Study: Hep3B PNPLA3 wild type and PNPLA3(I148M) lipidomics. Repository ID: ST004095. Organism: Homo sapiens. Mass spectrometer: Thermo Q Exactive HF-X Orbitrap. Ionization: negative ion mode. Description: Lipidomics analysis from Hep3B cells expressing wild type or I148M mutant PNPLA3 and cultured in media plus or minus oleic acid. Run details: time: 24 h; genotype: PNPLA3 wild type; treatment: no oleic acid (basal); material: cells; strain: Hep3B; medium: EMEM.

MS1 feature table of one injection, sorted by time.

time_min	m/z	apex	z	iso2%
21.99	407.1686	5.4e4	-	-
22.00	215.0045	3.8e4	-	-
22.02	546.9268	4.7e4	-	-
22.02	432.8656	4.0e4	-	-
22.02	600.9301	4.0e4	-	-
22.03	295.9511	5.7e4	-	-
22.03	248.9797	5.5e4	-	-
22.03	640.9114	4.0e4	-	-
22.03	696.6579	3.9e4	-	-
22.04	410.9514	7.3e4	-	-
22.06	625.5772	3.8e4	-	-
22.09	369.9647	4.4e4	-	-
22.10	299.2590	4.1e4	-	-
22.12	758.6498	4.4e4	-	-
22.16	621.4753	3.9e4	-	-
22.18	1096.8566	5.6e4	-	-
22.19	797.6026	3.5e5	1	-
22.19	859.5874	2.3e5	-	-
22.19	811.5820	5.8e4	1	-
22.19	840.6213	4.9e4	-	-
22.19	1017.8369	4.0e4	-	-
22.21	843.5929	1.0e5	1	-
22.23	239.1287	4.0e4	-	-
22.26	242.9946	5.5e4	-	-
22.27	248.9407	4.8e4	-	-
22.27	803.8228	4.4e4	1	-
22.29	315.2538	4.1e4	-	-
22.30	810.9095	4.0e4	-	-
22.32	248.9764	4.6e4	-	-
22.32	271.2280	4.0e4	-	-
22.33	481.3323	1.0e5	-	-
22.35	229.9054	7.3e4	-	-
22.36	249.0369	4.0e4	-	-
22.38	296.8929	9.5e4	-	-
22.38	469.9129	4.4e4	-	-
22.39	248.8865	1.0e5	-	-
22.39	510.8811	9.4e4	-	-
22.39	249.0294	8.5e4	-	-
22.40	248.9722	2.9e5	-	-
22.40	248.8910	8.5e4	-	-
22.40	606.9471	8.1e4	-	-
22.40	582.8799	6.3e4	-	-
22.40	526.8549	4.2e4	-	-
22.40	472.0819	3.8e4	-	-
22.42	538.9594	1.2e5	-	-
22.42	578.8689	8.3e4	-	-
22.42	214.4044	6.5e4	-	-
22.42	646.8568	5.7e4	-	-
22.42	248.9405	4.0e4	-	-
22.42	243.9529	3.9e4	-	-
22.43	674.9346	6.7e4	-	-
22.43	662.8299	3.9e4	-	-
22.48	473.2825	5.9e4	-	-
22.60	1141.8442	4.3e4	-	-
22.63	845.5973	3.8e4	-	-
22.67	226.9625	4.0e4	-	-
22.71	717.6114	3.7e4	-	-
22.72	248.9722	2.3e5	-	-
22.75	248.8911	5.2e4	-	-
22.75	249.0358	5.0e4	-	-
22.77	582.5304	8.0e4	-	-
22.79	295.9509	6.1e4	-	-
22.80	248.9722	2.4e5	-	-
22.83	758.6497	3.7e4	-	-
22.86	248.9722	2.4e5	-	-
22.86	667.6251	1.3e5	-	-
22.95	248.9722	2.1e5	-	-
22.98	249.0301	5.5e4	-	-
23.03	248.9724	2.2e5	-	-
23.04	457.3882	8.1e4	-	-
23.09	779.7482	3.7e4	-	-
23.11	843.5926	1.9e5	-	-
23.11	710.6495	1.4e5	1	-
23.11	812.5853	5.0e4	-	-
23.12	248.9724	2.2e5	-	-
23.12	795.6345	4.3e4	-	-
23.14	823.6231	4.1e4	-	-
23.18	688.9572	4.9e4	-	-
23.18	249.0354	4.2e4	-	-
23.20	612.5651	1.1e5	-	-
23.20	610.5613	9.2e4	-	-
23.25	226.9643	4.8e4	-	-
23.25	815.5625	4.7e4	-	-
23.25	1013.8776	4.0e4	-	-
23.26	825.6318	4.6e4	-	-
23.28	248.9724	1.9e5	-	-
23.30	758.6500	4.9e4	-	-
23.31	528.4699	2.3e5	-	-
23.31	611.5623	2.2e5	-	-
23.31	500.4386	1.4e5	-	-
23.31	1011.8706	1.1e5	1	-
23.32	244.9005	2.1e5	-	-
23.32	609.5582	1.9e5	-	-
23.32	581.5274	1.7e5	-	-
23.32	214.4028	7.7e4	-	-
23.32	277.1445	5.0e4	-	-
23.34	248.9724	2.4e5	-	-
23.34	743.5954	1.9e5	-	-
23.34	397.3685	1.7e5	-	-
23.34	455.4104	8.0e4	-	-
